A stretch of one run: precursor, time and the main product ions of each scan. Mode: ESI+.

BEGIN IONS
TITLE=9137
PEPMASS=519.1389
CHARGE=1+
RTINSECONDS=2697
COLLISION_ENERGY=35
267.1971 13
281.0472 100
297.0850 6
298.6981 13
324.9037 8
356.8815 25
388.8524 24
415.0748 5
428.8703 5
487.1346 5
500.4709 6
501.1613 9
502.9149 83
504.1130 38
END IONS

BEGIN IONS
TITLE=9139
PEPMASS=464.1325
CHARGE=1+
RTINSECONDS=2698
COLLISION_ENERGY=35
193.1480 34
194.2298 53
195.1696 100
196.9966 5
207.0707 10
208.1739 18
209.1395 78
210.0153 14
211.0948 27
226.9478 6
228.2000 4
238.0569 5
282.0361 6
284.2682 4
332.2550 4
334.0318 10
377.2029 4
432.3181 5
436.3429 8
445.3622 33
446.3685 59
449.1843 9
END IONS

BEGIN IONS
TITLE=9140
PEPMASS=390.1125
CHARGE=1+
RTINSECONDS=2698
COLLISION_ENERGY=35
137.0434 43
143.0760 13
150.1584 8
164.1246 24
165.0884 49
218.2004 13
221.1693 26
235.1452 8
248.7383 18
251.2339 10
259.8555 8
275.9486 8
277.0844 11
306.3640 7
308.0322 100
322.0316 8
346.2008 13
347.2204 10
348.4180 7
372.1476 96
374.9099 19
375.9828 24
END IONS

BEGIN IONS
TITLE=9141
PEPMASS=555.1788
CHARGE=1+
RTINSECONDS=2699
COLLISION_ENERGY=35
427.3438 16
452.0606 19
457.6516 21
463.2296 14
467.1646 30
482.2407 18
489.9885 19
492.9413 17
510.7798 20
511.7529 14
519.6509 15
523.2595 17
526.2285 16
528.9319 22
531.0047 22
533.3215 16
534.4163 50
536.5190 46
538.1854 67
539.2490 27
542.9390 50
548.6469 100
END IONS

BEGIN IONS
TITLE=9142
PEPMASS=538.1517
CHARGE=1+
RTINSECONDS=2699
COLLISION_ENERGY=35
283.1612 8
296.2853 10
364.2301 9
379.9562 12
409.4630 12
415.3956 9
416.9511 8
428.9223 13
456.6855 11
463.8008 8
469.9247 39
478.4782 10
492.1370 17
505.6557 10
506.6513 13
510.2151 32
515.2923 16
519.4365 72
520.5937 100
521.3105 69
522.7917 33
532.7795 10
END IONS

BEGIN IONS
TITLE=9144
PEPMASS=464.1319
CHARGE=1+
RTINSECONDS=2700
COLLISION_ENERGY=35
193.0181 23
194.0456 28
195.1087 100
196.0987 13
207.0689 13
208.0962 22
208.9745 62
210.0307 11
211.0170 16
226.1980 8
226.9777 7
265.1806 6
413.8647 7
427.2318 5
427.9591 9
436.2613 8
441.0613 7
445.3759 38
446.1604 13
448.7266 5
454.1822 7
455.3785 11
END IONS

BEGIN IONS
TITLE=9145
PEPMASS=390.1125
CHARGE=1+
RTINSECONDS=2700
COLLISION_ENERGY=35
119.0414 12
119.8698 6
137.0770 28
138.1262 6
163.9869 28
165.1259 18
226.8147 7
233.2832 11
281.7424 8
308.0272 98
321.9683 15
331.2905 6
335.2244 11
346.1555 13
347.3381 8
353.3002 16
357.2529 9
361.3591 6
372.2026 100
374.8514 15
380.7766 7
382.0062 18
END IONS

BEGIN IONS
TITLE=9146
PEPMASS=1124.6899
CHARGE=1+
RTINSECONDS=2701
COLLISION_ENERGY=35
995.5872 9
1038.7103 4
1065.7511 50
1066.6320 100
1067.6886 7
1096.7351 4
1105.7478 10
1106.6809 28
END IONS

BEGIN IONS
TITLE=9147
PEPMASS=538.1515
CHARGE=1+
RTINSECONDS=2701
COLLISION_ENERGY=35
249.1528 16
283.3176 15
289.3365 11
327.3852 12
328.3655 15
333.1769 18
351.4289 11
403.3983 11
408.4573 16
469.8782 19
477.5198 13
478.4611 16
481.3875 33
496.4748 11
502.2025 46
505.1173 16
506.1635 25
507.1382 10
509.9975 50
519.2635 78
520.2231 92
521.2966 100
END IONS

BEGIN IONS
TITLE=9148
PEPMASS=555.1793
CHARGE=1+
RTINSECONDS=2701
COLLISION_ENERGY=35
370.7961 32
371.9113 21
418.9472 20
426.2513 42
456.9595 36
468.9575 24
482.8337 20
483.5408 24
490.1398 36
491.1884 24
500.8917 26
510.9746 41
519.2191 27
526.7321 55
533.0745 26
534.4332 33
536.3148 59
537.2595 85
538.3192 100
540.2285 39
542.6048 72
548.5030 64
END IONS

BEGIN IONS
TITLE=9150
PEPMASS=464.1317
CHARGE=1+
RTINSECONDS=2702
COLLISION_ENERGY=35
192.1340 6
193.0729 28
194.2353 46
195.1249 88
197.1405 6
207.0141 12
208.1024 13
209.0901 100
210.0739 37
211.0427 22
266.1232 9
350.3575 7
356.1824 16
363.1609 6
391.4038 6
398.8292 11
400.0758 7
417.4305 10
419.4282 8
445.2751 24
446.3504 26
448.9278 16
END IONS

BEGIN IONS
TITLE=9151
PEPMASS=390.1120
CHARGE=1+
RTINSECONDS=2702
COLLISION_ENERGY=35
137.0609 43
164.2003 16
165.1325 37
178.1049 13
184.9818 22
200.9009 17
239.2702 14
280.1625 11
302.8059 9
305.0013 18
307.9103 100
322.1300 30
343.2072 29
344.2231 9
349.1572 17
353.2835 9
358.3908 12
361.3239 15
371.2757 14
372.2604 94
375.0164 11
382.1718 14
END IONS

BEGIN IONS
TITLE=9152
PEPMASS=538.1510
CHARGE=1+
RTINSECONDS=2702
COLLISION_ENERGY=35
259.1413 15
281.2379 16
282.9701 65
321.7202 14
327.3114 14
348.1535 22
410.7460 30
412.2346 14
439.1459 25
470.0036 27
478.4481 17
489.4457 20
490.9510 19
502.0030 21
507.4816 21
510.1963 31
514.8736 21
519.2027 33
520.3813 100
521.3071 66
522.4023 18
529.8786 15
END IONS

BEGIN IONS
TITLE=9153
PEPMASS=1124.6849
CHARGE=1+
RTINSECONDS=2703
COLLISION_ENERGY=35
994.6660 4
995.6361 8
1065.8223 58
1066.6814 100
1067.6038 7
1096.7268 4
1105.8245 12
1106.7297 27
END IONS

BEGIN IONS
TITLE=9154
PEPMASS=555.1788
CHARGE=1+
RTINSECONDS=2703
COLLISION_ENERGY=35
350.2610 13
407.2604 23
426.7437 13
457.7341 17
461.3872 36
467.4001 12
468.6547 19
483.4297 16
484.1848 14
490.2613 17
499.9591 19
526.5557 15
533.1468 36
534.0049 28
536.0869 14
536.9579 46
538.2866 98
539.1542 16
540.1928 35
542.8848 55
543.5416 13
548.4828 100
END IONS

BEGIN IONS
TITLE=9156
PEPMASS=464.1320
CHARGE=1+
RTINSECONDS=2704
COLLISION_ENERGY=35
193.1016 33
194.1037 33
195.0284 94
196.0835 13
197.0645 7
208.0311 28
209.0515 100
210.0139 13
211.1172 19
227.1306 7
289.9778 6
351.8542 7
405.2545 13
406.2930 8
426.8150 8
428.0836 15
435.0954 8
436.3511 7
445.3473 36
446.1951 36
447.3879 7
448.1351 6
END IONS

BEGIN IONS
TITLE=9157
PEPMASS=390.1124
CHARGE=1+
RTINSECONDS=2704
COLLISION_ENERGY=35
121.0970 10
132.9206 7
137.1599 25
164.0927 11
165.1998 20
251.2363 13
276.3385 6
279.0730 9
288.0830 10
293.7327 11
307.9613 100
317.2484 11
321.8695 14
330.4015 10
331.6591 7
344.4235 16
360.1877 9
369.0778 9
371.3692 34
372.3397 68
373.4475 8
375.8695 7
END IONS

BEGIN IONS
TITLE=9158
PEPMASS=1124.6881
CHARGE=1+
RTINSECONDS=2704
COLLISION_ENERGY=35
995.5684 7
1038.5852 4
1065.6515 39
1066.6240 100
1067.6221 7
1105.7434 11
1106.6721 22
END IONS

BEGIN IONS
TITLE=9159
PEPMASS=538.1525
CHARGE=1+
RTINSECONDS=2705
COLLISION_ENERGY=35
269.0670 18
281.0790 11
282.1317 10
284.3333 9
285.1469 9
308.2446 12
326.0892 17
387.3217 15
457.8918 11
469.9655 25
492.1559 12
494.2251 12
496.6702 11
501.4881 18
502.3011 11
509.4151 12
510.1038 16
519.2847 47
520.4433 100
521.2494 49
522.3948 22
523.3515 9
END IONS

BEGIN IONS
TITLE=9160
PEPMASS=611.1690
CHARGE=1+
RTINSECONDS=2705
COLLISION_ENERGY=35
195.1497 12
196.1508 7
236.1095 5
237.1582 4
365.2705 6
366.2666 13
368.2189 7
369.1651 10
397.2380 39
398.2544 100
399.3370 13
436.2683 4
437.2620 12
448.2252 38
449.2432 100
450.2988 18
578.2139 32
579.3773 6
593.2379 4
END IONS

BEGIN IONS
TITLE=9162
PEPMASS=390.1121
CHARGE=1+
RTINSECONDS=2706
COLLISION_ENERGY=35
137.0232 15
194.0342 5
223.2397 6
227.9945 8
242.0891 5
251.0449 11
254.8880 10
298.2709 11
306.3673 8
308.0544 100
315.9420 6
321.9027 25
343.1091 6
346.2988 5
346.9972 10
357.3898 7
362.2761 5
372.3144 37
373.1962 12
375.1737 8
381.3071 13
382.2558 19
END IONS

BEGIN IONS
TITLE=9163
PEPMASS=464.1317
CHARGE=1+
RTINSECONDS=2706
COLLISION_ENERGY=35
179.1174 5
193.1182 19
194.1582 28
195.1678 100
196.0316 5
202.7710 5
206.9980 8
208.1745 24
209.1154 76
210.1475 17
211.0436 12
211.9810 5
394.1074 5
417.1603 7
423.0458 6
428.1235 8
432.1391 12
445.3436 34
446.3300 29
447.3727 6
448.9315 18
455.0715 16
END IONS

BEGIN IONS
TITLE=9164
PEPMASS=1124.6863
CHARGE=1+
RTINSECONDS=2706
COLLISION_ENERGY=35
995.5696 7
1038.7026 4
1065.6604 35
1066.6196 100
1067.6846 6
1105.5625 7
1106.6829 26
END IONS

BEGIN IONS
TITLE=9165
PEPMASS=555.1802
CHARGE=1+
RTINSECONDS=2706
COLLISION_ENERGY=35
271.1895 12
407.3493 18
426.7851 23
451.7683 16
461.5507 14
467.3922 26
491.3659 28
494.3718 13
497.0233 15
505.7695 20
511.8027 17
519.3399 37
528.7979 24
531.3174 25
534.5738 34
536.4205 18
537.2679 39
538.2290 100
539.5141 22
542.9607 41
546.1591 14
548.5085 61
END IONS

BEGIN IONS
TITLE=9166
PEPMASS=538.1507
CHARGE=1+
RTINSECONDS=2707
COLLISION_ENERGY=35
153.9234 10
283.1112 24
338.1528 9
359.1520 10
366.6824 9
369.3008 11
379.1293 12
407.2995 10
420.5124 11
450.1843 11
461.8564 18
491.1194 15
492.1772 22
507.3746 12
510.0540 15
514.1443 9
519.2615 62
520.2427 100
521.2748 78
522.1917 12
525.8766 18
529.1078 23
END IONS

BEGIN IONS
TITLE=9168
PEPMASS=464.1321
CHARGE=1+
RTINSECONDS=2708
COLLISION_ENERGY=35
193.0796 45
194.0834 20
195.0846 100
196.1268 11
206.8628 6
208.1807 52
209.0724 58
209.9689 12
211.0332 15
212.0234 8
290.2587 8
380.3885 6
390.3221 5
415.2769 7
428.0620 26
432.3968 6
435.4904 11
436.4174 5
445.2978 53
446.3058 38
448.9910 13
455.4412 10
END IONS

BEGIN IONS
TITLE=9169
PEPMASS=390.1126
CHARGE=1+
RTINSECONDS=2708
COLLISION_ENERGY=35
150.0448 9
164.1469 9
207.8972 8
213.9306 6
222.1689 6
224.0611 15
260.8875 9
281.1685 9
282.1540 12
297.1547 51
298.1168 100
300.1534 8
306.3823 17
308.0323 70
321.6690 18
330.3999 11
346.0896 11
353.9470 7
367.2964 11
372.2722 48
376.0051 10
381.0545 28
END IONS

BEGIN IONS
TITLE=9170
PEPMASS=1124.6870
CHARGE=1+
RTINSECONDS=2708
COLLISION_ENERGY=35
995.5968 9
1065.7078 53
1066.6492 100
1067.6212 7
1105.6978 13
1106.6506 26
END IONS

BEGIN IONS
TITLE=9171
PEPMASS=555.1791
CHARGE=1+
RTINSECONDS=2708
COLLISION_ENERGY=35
396.3837 34
407.3464 47
426.4152 45
442.9929 22
457.6801 54
467.0161 23
468.7525 24
475.2737 33
477.9199 37
482.9747 34
499.2086 25
508.5334 32
513.0595 22
530.3504 51
534.1041 50
536.4902 32
537.3714 53
538.3434 100
540.0834 21
542.7999 71
548.4932 72
549.1781 31
END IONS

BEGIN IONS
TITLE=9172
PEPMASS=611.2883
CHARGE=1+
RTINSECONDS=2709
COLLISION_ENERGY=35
195.1519 12
196.0546 9
236.1578 6
237.2528 4
365.2394 7
366.2482 12
369.2097 9
397.2709 41
398.2404 95
399.2261 20
435.3015 5
436.3635 9
437.2286 14
448.1769 42
449.2061 100
450.1309 24
578.3021 28
579.3233 10
END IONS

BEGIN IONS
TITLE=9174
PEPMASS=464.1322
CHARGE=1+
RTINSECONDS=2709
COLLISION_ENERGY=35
192.1187 10
195.1233 100
196.1789 5
207.0882 11
208.1945 23
208.9931 65
210.1414 12
211.0703 14
212.1335 5
227.0202 9
298.0652 8
334.9358 4
376.1497 5
376.9158 5
393.2150 8
404.2258 5
407.4040 6
415.3372 5
431.3210 5
445.2727 24
446.3522 14
448.1349 5
END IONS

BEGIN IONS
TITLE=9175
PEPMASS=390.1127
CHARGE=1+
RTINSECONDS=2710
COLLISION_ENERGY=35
118.8898 10
123.0295 10
136.9936 34
164.1931 29
251.1268 17
307.3396 13
308.1140 57
322.1541 16
324.0640 10
325.2474 12
331.2729 9
333.1722 11
346.7767 9
349.3593 10
360.2908 29
361.1836 9
362.0877 25
371.3528 56
372.2972 100
374.9992 10
375.8588 16
388.1620 11
END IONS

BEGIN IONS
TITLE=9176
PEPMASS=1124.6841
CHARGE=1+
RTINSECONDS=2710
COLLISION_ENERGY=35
995.5559 8
1065.6384 45
1066.5964 100
1067.5769 6
1105.7456 11
1106.6595 21
END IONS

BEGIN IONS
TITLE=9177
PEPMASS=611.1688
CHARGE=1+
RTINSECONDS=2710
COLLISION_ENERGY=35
195.0569 12
196.1303 6
365.3001 5
366.2759 11
368.2648 5
369.2708 8
397.2132 45
398.2412 100
399.3267 16
436.1650 7
437.2436 14
448.1518 42
449.1970 96
450.3003 14
578.2293 30
579.3219 8
593.3975 5
END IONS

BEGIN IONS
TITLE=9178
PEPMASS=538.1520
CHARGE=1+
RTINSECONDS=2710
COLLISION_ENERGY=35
280.9040 14
283.2726 17
326.0615 22
422.7502 11
425.2394 16
463.3000 11
477.3825 20
481.2442 16
483.2360 10
486.8399 11
492.1629 34
497.1640 15
502.0826 20
505.3707 13
509.3414 15
510.2385 21
518.4050 14
519.3618 57
520.4183 100
521.3485 59
522.2586 32
529.4844 20
END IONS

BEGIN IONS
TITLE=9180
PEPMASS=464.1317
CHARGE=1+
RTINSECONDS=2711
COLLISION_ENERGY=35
193.1630 11
194.0761 30
195.0843 100
196.2178 13
197.1024 8
207.0554 15
208.1678 39
209.0929 73
211.1646 12
212.1339 7
298.1320 6
307.0026 6
371.8062 6
406.6578 8
418.1161 6
420.9243 6
427.9068 23
431.2931 7
441.4035 11
445.3327 12
446.4623 31
454.8981 9
END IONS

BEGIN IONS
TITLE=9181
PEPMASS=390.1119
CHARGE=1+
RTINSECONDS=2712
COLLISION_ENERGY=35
119.0106 12
135.0057 11
137.9750 16
153.0137 12
165.1676 17
205.7710 22
223.1495 18
249.1833 13
251.2516 21
296.9557 23
297.8930 19
307.9065 100
321.9109 18
344.3121 21
346.0768 11
348.8365 12
362.8101 20
372.3954 56
375.1328 14
380.7649 24
381.3807 18
382.1866 11
END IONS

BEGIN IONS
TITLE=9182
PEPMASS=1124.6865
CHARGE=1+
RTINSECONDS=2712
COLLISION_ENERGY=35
994.6805 5
995.6975 6
1065.6328 52
1066.6313 100
1067.7224 6
1105.8164 13
1106.6912 23
END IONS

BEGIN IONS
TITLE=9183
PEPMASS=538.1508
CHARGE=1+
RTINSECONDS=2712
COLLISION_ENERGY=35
281.2528 15
283.1227 40
326.2330 25
335.2697 25
363.8774 12
364.8498 20
408.8628 20
457.7559 21
485.2834 15
491.9787 12
496.2631 13
502.1364 16
503.1566 14
507.4009 14
509.6725 14
519.3453 49
520.2795 51
521.2529 100
522.5196 13
529.1552 37
530.1750 22
538.1501 18
END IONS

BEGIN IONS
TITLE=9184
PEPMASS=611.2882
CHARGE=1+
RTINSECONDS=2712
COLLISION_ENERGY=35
195.0840 12
196.1819 6
236.1371 7
237.1691 4
365.1898 5
366.1713 12
368.2289 7
369.2676 10
397.2572 42
398.2850 100
399.3878 17
436.2546 8
437.1016 14
448.1408 45
449.2028 99
450.1959 19
578.2078 35
579.3091 9
593.3967 5
END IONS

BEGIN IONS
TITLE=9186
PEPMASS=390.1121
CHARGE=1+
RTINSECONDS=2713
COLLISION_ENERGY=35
137.1810 12
165.1285 7
216.7751 10
222.9921 11
226.1530 8
235.2530 6
250.8127 23
291.7560 7
297.9987 59
299.8875 8
308.1349 100
309.8783 8
318.2077 11
321.8203 42
333.1546 6
341.4106 12
343.4263 6
352.1513 16
358.7397 14
370.1482 12
371.4323 32
372.3295 75
END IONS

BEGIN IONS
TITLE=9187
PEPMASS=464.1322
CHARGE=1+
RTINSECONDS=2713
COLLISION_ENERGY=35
135.1209 5
169.0683 7
191.0323 9
192.0705 13
193.1962 45
195.1230 86
196.1798 5
197.0647 6
207.0916 22
208.1791 31
209.0502 100
210.0966 11
211.1511 15
212.0810 6
215.1098 5
239.0343 7
312.3076 5
396.1900 6
427.1262 7
428.2375 23
434.7737 14
446.4381 15
END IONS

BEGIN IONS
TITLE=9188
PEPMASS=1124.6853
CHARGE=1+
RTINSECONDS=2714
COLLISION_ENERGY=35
995.6046 6
1065.6750 35
1066.6434 100
1067.6992 7
1096.6364 4
1105.8488 9
1106.7084 21
END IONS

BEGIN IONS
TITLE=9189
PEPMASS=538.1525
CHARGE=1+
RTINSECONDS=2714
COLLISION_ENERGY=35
194.9992 18
254.9782 13
283.0806 21
298.2274 15
346.1370 17
371.4289 24
376.8794 12
410.9810 16
425.1464 16
425.7999 14
462.5372 22
469.9829 34
471.8792 31
480.4865 30
492.2411 21
493.1544 31
496.3910 21
518.1870 27
519.2665 89
520.6172 100
521.3745 76
522.8008 13
END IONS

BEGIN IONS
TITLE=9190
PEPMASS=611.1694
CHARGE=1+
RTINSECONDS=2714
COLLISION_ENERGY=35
195.1385 13
196.1759 8
236.2062 6
365.2128 7
366.1968 14
368.2338 6
369.2198 10
397.2598 47
398.2626 100
399.2622 15
436.2932 10
437.1442 12
448.1938 43
449.1993 100
450.2985 18
578.2212 34
579.2689 5
END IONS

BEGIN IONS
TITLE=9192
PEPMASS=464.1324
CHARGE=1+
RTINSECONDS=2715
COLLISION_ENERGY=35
165.1221 7
179.1901 7
192.1440 8
193.0089 21
194.0872 22
195.0898 87
207.2012 15
208.1482 22
209.0809 100
211.0629 26
212.1509 8
227.0125 19
387.8103 7
404.2880 11
421.0294 9
427.8344 9
431.1784 10
432.4619 9
445.4409 47
446.4636 52
449.0268 10
455.4521 7
END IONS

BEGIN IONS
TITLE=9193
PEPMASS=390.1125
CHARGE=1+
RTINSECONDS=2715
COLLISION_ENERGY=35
133.1003 6
164.0190 4
168.0254 6
223.0359 5
281.1640 4
282.2188 23
296.9857 33
298.0163 100
307.9961 42
322.0728 10
372.0336 56
381.3581 19
END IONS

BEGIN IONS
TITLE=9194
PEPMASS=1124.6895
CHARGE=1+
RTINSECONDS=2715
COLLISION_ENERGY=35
994.5784 5
995.5680 6
1038.6675 4
1065.6023 62
1066.6335 100
1067.6865 7
1105.5988 14
1106.6425 26
END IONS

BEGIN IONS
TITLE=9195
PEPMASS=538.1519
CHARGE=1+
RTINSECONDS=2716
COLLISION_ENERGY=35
269.0620 13
282.2160 11
283.1298 33
347.9582 12
407.3399 19
439.0879 13
441.4996 15
457.7652 14
470.0482 18
482.2688 12
491.0746 10
493.1746 15
495.3900 15
503.5464 12
510.3553 36
515.1338 16
519.3879 100
520.4266 57
521.3221 55
522.4304 10
528.4938 14
529.8144 28
END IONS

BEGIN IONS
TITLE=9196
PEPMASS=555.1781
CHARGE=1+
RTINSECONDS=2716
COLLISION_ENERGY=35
407.0156 40
426.7283 19
457.7304 57
463.0627 18
466.7036 28
481.8539 40
508.8006 17
519.4015 19
520.6335 19
527.4562 22
528.8212 18
529.9312 22
534.6078 60
535.2610 19
536.4331 45
537.6337 86
538.3894 82
539.2027 20
540.4476 20
542.9027 100
548.2229 21
548.8241 55
END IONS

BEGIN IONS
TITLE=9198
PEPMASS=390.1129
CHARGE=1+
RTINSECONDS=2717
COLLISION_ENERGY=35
137.1277 68
148.9097 12
165.2114 12
177.9995 11
256.1756 8
274.3378 10
282.8943 11
307.9141 75
322.0765 8
331.1075 14
332.2709 13
333.1805 18
345.2915 12
354.4151 16
357.1411 30
358.0832 9
362.4274 22
368.1436 8
371.3554 72
372.4476 100
375.7213 11
381.2713 16
END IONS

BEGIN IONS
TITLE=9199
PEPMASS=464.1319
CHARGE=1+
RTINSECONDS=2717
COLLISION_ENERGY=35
193.1036 34
193.9853 34
195.0418 100
196.1347 10
207.0415 5
208.0452 28
209.0557 70
210.0190 22
211.0093 14
226.9312 17
267.1910 6
371.2151 6
400.2171 5
415.3080 8
427.9401 20
428.8571 8
432.7733 6
434.9953 5
440.3957 5
445.3521 17
446.3986 45
455.1934 5
END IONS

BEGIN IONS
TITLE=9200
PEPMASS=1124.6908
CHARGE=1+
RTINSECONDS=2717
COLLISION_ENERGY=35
995.6438 6
1038.6655 4
1065.8462 49
1066.7122 100
1067.6758 7
1105.6494 8
1106.6794 26
END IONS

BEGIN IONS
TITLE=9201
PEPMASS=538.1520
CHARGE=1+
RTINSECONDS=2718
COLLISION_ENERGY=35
269.0200 17
283.2084 23
385.1212 14
393.6566 13
411.2798 12
431.2609 12
439.0839 17
469.8352 22
476.5770 11
491.7392 20
495.1104 13
500.9477 13
502.0375 24
506.2274 24
507.1812 15
510.2210 13
515.2320 14
519.3553 77
520.3799 50
521.3599 100
522.2758 31
529.4232 17
END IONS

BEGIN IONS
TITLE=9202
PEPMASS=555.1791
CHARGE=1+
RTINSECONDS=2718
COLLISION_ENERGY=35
407.2886 19
458.2040 18
469.1166 36
469.8143 19
482.5641 16
491.5806 26
511.3796 22
519.3853 18
520.6962 19
523.0062 16
524.1489 14
529.9783 18
531.3744 30
534.5462 61
536.2470 29
537.2228 50
538.3427 79
539.1710 27
540.2178 30
542.8972 59
543.5718 14
548.3820 100
END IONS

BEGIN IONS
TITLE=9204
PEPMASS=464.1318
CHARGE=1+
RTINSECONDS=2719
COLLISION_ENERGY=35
193.0474 47
194.0816 50
195.1145 90
196.2182 15
197.1111 11
207.0609 11
208.1169 28
209.1100 100
210.0839 18
211.0236 10
226.0536 13
227.1379 11
324.9327 13
364.1872 8
401.0740 10
418.3650 14
427.6553 20
428.3759 19
431.1493 10
431.9739 8
445.3141 28
446.4276 41
END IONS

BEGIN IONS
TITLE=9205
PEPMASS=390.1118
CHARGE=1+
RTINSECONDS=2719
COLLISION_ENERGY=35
137.0909 40
164.1974 32
179.9358 10
282.0695 9
308.0992 100
322.2060 16
330.0594 8
332.3379 22
339.2565 8
344.6859 8
345.3743 13
346.1602 12
353.3847 21
354.3915 16
358.4222 14
371.3064 27
372.2976 75
373.3665 15
375.0659 31
375.9154 20
380.1643 24
381.2167 16
END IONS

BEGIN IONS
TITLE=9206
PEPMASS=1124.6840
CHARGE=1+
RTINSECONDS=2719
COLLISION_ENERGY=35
994.5603 4
995.6100 7
1065.6442 60
1066.6278 100
1067.6915 5
1105.6232 13
1106.6460 24
END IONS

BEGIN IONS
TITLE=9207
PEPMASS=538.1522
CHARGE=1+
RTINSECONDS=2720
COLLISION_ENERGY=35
277.1398 20
283.1915 22
284.0734 21
326.2330 19
332.4128 14
385.4332 16
408.1841 17
433.8535 15
462.2828 19
462.8879 29
492.0852 18
501.7922 33
505.1564 14
507.1855 15
510.4266 22
514.5691 18
519.3670 54
520.5945 100
521.4156 78
522.9966 23
526.3168 16
529.5082 21
END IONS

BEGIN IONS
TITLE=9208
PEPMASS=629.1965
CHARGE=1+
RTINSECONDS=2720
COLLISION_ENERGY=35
207.1220 17
207.9905 18
223.0504 46
267.0343 27
268.1235 25
355.2115 52
356.1381 45
370.9252 66
372.0466 100
427.1111 18
445.0650 20
446.0114 32
448.1664 25
548.4805 16
571.4481 17
584.6085 23
593.2873 57
594.1298 20
597.3054 17
608.2926 15
610.3425 56
611.3148 47
END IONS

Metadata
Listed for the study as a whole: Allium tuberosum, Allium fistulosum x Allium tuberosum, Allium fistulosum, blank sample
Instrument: LTQ-FT (Thermo Fisher Scientific)
This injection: cultivar: Nissatonegi; organism: Allium fistulosum; tissue: leaf
Dataset: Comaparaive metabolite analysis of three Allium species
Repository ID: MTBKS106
